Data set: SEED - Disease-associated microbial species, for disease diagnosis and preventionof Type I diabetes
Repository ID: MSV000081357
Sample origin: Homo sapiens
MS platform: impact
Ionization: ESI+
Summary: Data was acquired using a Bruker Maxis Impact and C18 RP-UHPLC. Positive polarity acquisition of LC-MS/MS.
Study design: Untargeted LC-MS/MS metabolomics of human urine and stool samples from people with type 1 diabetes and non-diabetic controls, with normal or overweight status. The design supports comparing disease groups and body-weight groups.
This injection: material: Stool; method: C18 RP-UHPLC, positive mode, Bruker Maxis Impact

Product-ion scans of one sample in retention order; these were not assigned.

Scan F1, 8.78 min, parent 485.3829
466.391 2
482.373 1
483.350 2
485.382 100

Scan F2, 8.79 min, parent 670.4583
117.090 1
175.135 1
389.255 1
447.295 1
667.441 1
670.459 100

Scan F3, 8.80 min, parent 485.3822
483.348 3
485.382 100

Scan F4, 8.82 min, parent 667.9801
115.077 17
117.091 34
157.102 34
175.132 50
186.126 20
215.143 17
255.156 19
365.135 17
389.250 67
407.208 20
447.293 29
505.332 54
563.389 22
621.416 33
664.446 100
664.944 84
665.327 17
665.443 73
665.489 82
665.936 30
666.433 36

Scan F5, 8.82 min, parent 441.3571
95.087 3
240.915 3
425.344 4
438.343 5
439.355 11
441.357 100

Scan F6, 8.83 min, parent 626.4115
437.345 2
456.991 3
476.999 3
477.991 5
478.990 3
540.000 2
541.007 14
542.008 3
559.015 4
560.018 2
603.910 2
622.025 4
622.912 3
623.034 100
623.392 7
623.426 7
623.860 3
623.965 3
624.036 29
624.411 3
624.470 2
626.411 51

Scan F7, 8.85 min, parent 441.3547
119.082 2
121.099 2
149.133 2
175.149 2
189.163 2
233.191 3
235.169 3
424.364 2
425.345 2
438.345 14
439.352 7
441.361 100

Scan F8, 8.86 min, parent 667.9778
115.076 6
117.092 7
176.138 7
255.154 6
325.198 8
365.135 14
387.245 8
389.255 10
447.294 9
459.324 12
460.330 6
505.335 6
524.502 6
563.373 12
619.410 5
621.418 6
664.443 83
664.940 100
665.454 58
665.495 45
665.939 23
666.431 19

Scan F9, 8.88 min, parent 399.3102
337.106 4
397.328 23
399.309 100

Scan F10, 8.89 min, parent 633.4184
101.057 3
158.964 6
226.952 14
240.912 2
317.165 3
365.135 3
447.326 3
608.040 2
608.377 3
630.417 16
630.926 6
631.425 33
631.512 2
633.422 100

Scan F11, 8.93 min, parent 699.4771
117.091 1
226.951 1
311.295 1
349.185 2
401.226 1
459.327 1
664.436 1
664.943 1
695.946 1
696.449 1
696.952 1
697.471 3
697.963 2
699.479 100

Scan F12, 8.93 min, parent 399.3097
145.099 6
175.113 8
177.127 4
185.131 4
199.150 4
383.329 7
399.309 100

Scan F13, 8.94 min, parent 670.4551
143.110 3
365.136 5
490.813 3
619.415 4
633.420 5
652.077 3
666.744 4
667.087 7
667.415 11
667.467 12
667.751 5
667.957 6
668.083 3
668.451 11
668.948 4
670.453 100

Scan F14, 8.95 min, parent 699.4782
226.950 1
311.296 1
349.184 1
505.336 1
696.453 1
696.952 1
697.459 1
697.956 1
699.477 100

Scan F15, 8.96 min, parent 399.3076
81.069 5
95.086 4
157.099 4
159.117 9
173.132 7
175.112 5
337.099 4
365.318 5
383.332 12
397.308 8
399.308 100

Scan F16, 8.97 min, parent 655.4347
87.045 1
117.093 2
305.157 3
311.298 3
337.103 28
338.106 31
339.112 7
340.102 2
620.416 4
620.910 2
632.431 3
632.932 4
633.444 2
652.075 3
652.421 10
652.742 5
652.931 5
653.073 3
653.436 18
653.876 1
655.433 100

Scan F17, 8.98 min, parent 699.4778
117.093 1
447.291 1
505.332 1
696.452 1
697.462 1
697.965 1
699.478 100

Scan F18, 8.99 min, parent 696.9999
117.091 22
175.133 23
186.124 13
215.145 8
227.129 8
233.171 7
331.208 7
349.184 9
389.250 27
437.213 9
447.292 16
448.294 9
505.336 22
506.354 8
563.375 17
564.373 9
621.425 10
679.469 10
693.455 100
694.116 7
694.461 84
695.464 39

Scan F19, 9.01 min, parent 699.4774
117.091 1
389.253 1
447.292 1
505.329 1
699.478 100

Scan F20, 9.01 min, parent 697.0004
117.090 20
157.106 10
175.133 25
186.126 20
215.146 9
233.172 13
331.210 13
349.178 8
389.248 44
437.213 10
447.291 27
505.341 37
506.344 17
563.377 20
621.419 22
622.421 11
664.940 8
679.460 15
693.460 100
694.458 75
695.465 44

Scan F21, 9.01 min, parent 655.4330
305.155 6
337.104 43
338.107 51
339.112 14
504.306 2
619.426 3
619.918 2
620.406 4
621.430 2
632.428 7
632.944 3
633.432 2
651.413 2
652.075 3
652.428 13
652.758 2
652.931 9
653.092 2
653.348 3
653.434 21
655.436 100

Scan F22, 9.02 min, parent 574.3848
261.110 20
337.104 29
338.106 7
365.135 16
390.856 4
400.843 4
571.357 9
571.417 100
572.421 35
574.386 73

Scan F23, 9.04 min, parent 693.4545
117.091 11
157.105 6
186.124 6
226.948 4
233.171 4
313.198 4
389.250 7
437.213 6
447.290 14
503.320 4
505.346 18
506.343 7
563.372 6
564.380 4
621.427 4
679.450 5
689.964 5
690.460 11
690.962 3
691.453 13
691.945 9
693.454 100

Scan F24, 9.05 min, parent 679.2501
337.105 48
338.108 11
339.110 2
365.135 100
366.139 26
367.143 3
642.433 3
642.933 3
675.957 3
676.457 7
676.945 3
677.448 27

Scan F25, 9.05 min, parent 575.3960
233.079 23
261.112 49
322.871 14
337.103 75
338.107 35
365.134 23
366.143 14
537.309 23
572.420 81
573.377 100
573.415 62
573.846 20
573.886 17

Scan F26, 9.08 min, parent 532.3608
227.126 15
233.081 11
341.302 16
529.349 12
530.378 16
532.367 100

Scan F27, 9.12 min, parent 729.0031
117.091 1
157.101 1
337.102 1
389.250 1
447.289 1
505.331 1
599.427 1
600.422 1
621.414 1
724.975 2
725.468 7
725.548 1
725.972 4
726.472 2
727.432 2
727.491 3
729.000 100

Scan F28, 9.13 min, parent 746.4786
89.059 3
158.963 4
226.954 5
337.104 7
677.446 3
742.980 3
743.507 11
743.992 3
744.486 6
744.538 4
746.480 100

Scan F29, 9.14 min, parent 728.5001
117.090 1
175.132 1
389.251 1
447.291 1
599.426 1
621.418 1
679.476 1
724.475 1
724.970 7
725.471 5
725.541 1
725.974 3
726.473 1
728.498 100

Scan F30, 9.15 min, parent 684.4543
115.076 2
199.090 1
337.105 2
338.102 1
365.132 2
366.140 2
367.141 1
375.706 1
661.427 2
661.947 2
662.456 3
680.438 2
680.944 22
681.442 20
681.518 3
681.940 6
682.463 5
682.951 2
684.455 100

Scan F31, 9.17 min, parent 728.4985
175.133 1
389.251 1
505.335 1
563.382 1
599.437 1
724.968 3
725.470 2
725.974 1
728.499 100

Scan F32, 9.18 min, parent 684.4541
87.044 2
216.920 1
338.111 1
365.132 1
366.139 2
367.138 2
661.458 2
661.951 2
662.459 1
680.443 2
680.940 24
681.443 19
681.536 2
681.949 7
682.452 2
684.454 100

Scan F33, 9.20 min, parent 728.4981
389.250 1
447.292 1
505.332 1
724.970 1
725.472 1
728.500 100

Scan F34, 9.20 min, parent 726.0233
117.091 18
157.104 13
175.134 17
186.125 12
233.172 9
313.197 9
331.210 6
337.104 13
389.250 20
390.254 9
447.294 18
448.298 8
505.336 15
506.341 9
563.372 12
621.417 17
679.460 9
722.480 7
723.392 20
723.503 12
724.408 10
724.468 100

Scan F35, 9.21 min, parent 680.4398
337.105 44
338.110 12
365.136 100
366.142 17
367.138 3
538.522 4
539.519 2
661.429 3
677.389 2
677.466 8
677.956 2
678.435 5
678.471 5
680.441 75

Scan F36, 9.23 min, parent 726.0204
117.092 14
157.122 11
175.134 19
186.123 15
226.952 10
233.176 17
313.199 10
331.207 10
337.103 19
389.250 27
447.293 24
505.332 26
506.343 11
563.376 35
564.378 10
621.422 16
622.428 10
679.457 23
722.509 9
723.409 18
723.476 17
724.469 100

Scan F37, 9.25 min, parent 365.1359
90.977 52
105.035 9
158.965 29
161.020 5
226.950 15
300.881 7
365.136 100

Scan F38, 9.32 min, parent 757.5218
175.132 1
226.952 1
233.175 1
389.252 1
447.297 1
564.383 1
679.450 1
727.487 1
727.996 1
728.503 4
728.999 1
737.513 1
753.982 3
754.425 1
754.503 5
754.987 1
755.497 2
755.549 3
755.995 1
757.519 100

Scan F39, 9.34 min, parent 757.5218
226.953 1
389.249 1
447.296 1
563.378 1
728.503 1
753.990 1
754.500 2
754.997 1
755.505 1
755.559 1
757.520 100

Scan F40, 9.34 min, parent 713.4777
200.120 1
313.200 1
398.877 2
580.453 1
690.475 2
690.980 2
691.467 1
709.743 1
709.966 5
710.462 3
710.521 2
710.968 2
711.495 3
713.475 100

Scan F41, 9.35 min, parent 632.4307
90.975 4
158.964 8
226.951 25
294.942 3
629.432 4
629.500 14
630.413 7
630.494 6
630.867 2
630.923 3
632.432 100

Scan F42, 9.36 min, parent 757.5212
117.091 1
389.252 1
447.291 1
563.377 1
621.416 1
753.991 1
754.497 1
755.558 1
757.521 100

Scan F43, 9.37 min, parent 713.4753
226.950 1
337.099 1
398.880 1
580.460 1
613.422 1
677.454 1
690.477 2
690.973 3
691.473 1
709.969 3
710.467 4
710.973 1
711.409 1
711.479 2
711.532 3
713.474 100

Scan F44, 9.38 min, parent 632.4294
90.977 4
158.964 9
226.951 29
227.954 3
300.890 2
390.853 3
477.355 2
564.417 3
629.415 4
629.497 10
630.422 8
630.482 4
630.919 4
632.430 100

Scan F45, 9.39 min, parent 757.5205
117.090 1
389.249 1
447.291 1
505.335 1
563.377 1
679.460 1
757.520 100

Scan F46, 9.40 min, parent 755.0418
99.080 24
117.091 65
157.105 24
175.133 45
186.125 40
233.174 26
313.198 20
331.212 23
389.250 75
390.253 24
447.293 94
448.298 24
505.332 90
506.335 30
563.378 100
621.417 64
622.417 26
679.458 53
737.499 54
751.518 55
752.512 43
753.490 40

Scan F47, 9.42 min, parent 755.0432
117.091 60
157.103 48
175.132 57
186.124 36
215.146 24
233.172 42
313.198 29
389.251 83
447.294 100
448.298 23
505.335 66
506.334 23
563.376 74
564.380 33
621.420 62
679.459 69
680.458 23
737.504 42
751.512 50
752.511 35
753.486 56
753.543 39

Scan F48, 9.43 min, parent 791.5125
365.134 3
756.500 3
757.013 3
757.520 100
758.022 92
758.523 52
759.028 14
759.530 6
788.558 2
789.563 4

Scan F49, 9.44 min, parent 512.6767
158.965 9
262.865 8
509.853 7
512.677 100

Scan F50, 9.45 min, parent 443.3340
240.921 6
441.320 7
443.333 100

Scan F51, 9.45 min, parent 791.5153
365.137 5
756.515 4
757.012 4
757.520 100
758.022 86
758.448 3
758.522 47
759.027 17
759.541 3
788.040 2
788.547 3
789.568 3

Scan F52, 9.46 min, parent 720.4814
158.960 4
226.949 8
243.943 4
348.895 3
398.874 3
437.207 5
466.859 4
472.796 4
490.811 5
533.381 9
558.809 4
687.453 6
717.484 15
717.551 19
718.500 5
718.551 15
718.971 3
720.483 100

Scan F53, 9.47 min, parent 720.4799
101.061 3
211.088 4
226.951 4
242.927 4
243.943 3
420.856 4
437.211 4
490.811 5
533.382 5
534.384 2
558.805 3
657.448 3
684.952 3
717.425 3
717.484 8
717.548 17
717.831 3
718.473 9
718.560 8
720.483 100

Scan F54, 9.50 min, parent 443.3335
240.918 5
389.168 3
440.419 8
441.308 4
443.333 100

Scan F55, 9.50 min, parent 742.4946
117.093 2
175.132 2
226.955 2
233.173 2
265.965 2
389.249 2
447.291 3
503.324 2
505.338 4
563.380 3
621.424 3
679.470 3
705.424 2
719.495 4
719.985 1
737.496 2
739.502 4
739.571 6
740.405 2
740.532 3
740.562 4
742.497 100

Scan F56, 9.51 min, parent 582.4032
158.964 6
184.891 3
226.953 7
240.920 11
308.913 5
330.888 6
348.898 4
398.871 5
400.842 5
579.397 7
579.437 11
579.897 5
580.355 4
580.408 15
580.900 6
582.405 100

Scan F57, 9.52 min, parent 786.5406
115.077 1
117.092 1
175.137 1
226.949 1
389.253 1
398.876 1
447.289 1
466.852 1
490.807 1
505.335 1
563.381 1
679.457 1
737.507 1
756.522 1
757.013 1
757.519 3
758.014 2
783.536 1
783.596 2
784.511 1
784.588 1
786.541 100

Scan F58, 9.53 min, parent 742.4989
87.045 1
99.081 2
117.092 1
157.104 1
226.949 2
265.965 1
341.196 1
389.253 2
447.294 1
505.330 1
545.361 1
563.374 1
621.421 1
719.494 3
724.248 1
738.987 1
739.512 2
739.569 6
740.002 1
740.491 2
740.573 3
742.496 100

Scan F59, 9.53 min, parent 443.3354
240.919 5
441.320 5
443.333 100

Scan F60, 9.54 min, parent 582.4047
158.962 7
211.093 3
226.951 7
240.917 8
312.871 4
330.887 13
332.900 3
343.229 3
348.904 9
370.884 3
398.870 6
490.818 3
579.430 17
579.901 6
580.418 15
582.404 100

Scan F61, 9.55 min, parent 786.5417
117.092 1
175.133 1
389.251 1
447.289 1
505.334 1
563.376 1
621.417 1
679.463 1
783.599 1
786.541 100

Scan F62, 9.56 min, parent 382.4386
107.969 5
382.442 100

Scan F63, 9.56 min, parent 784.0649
117.091 90
157.101 26
175.135 41
186.123 39
233.175 50
244.166 29
331.212 26
389.247 51
447.293 100
448.298 31
505.333 86
506.345 29
540.789 24
563.377 84
621.414 79
622.421 24
679.460 54
680.460 26
737.501 67
780.509 29
781.571 40
782.545 31
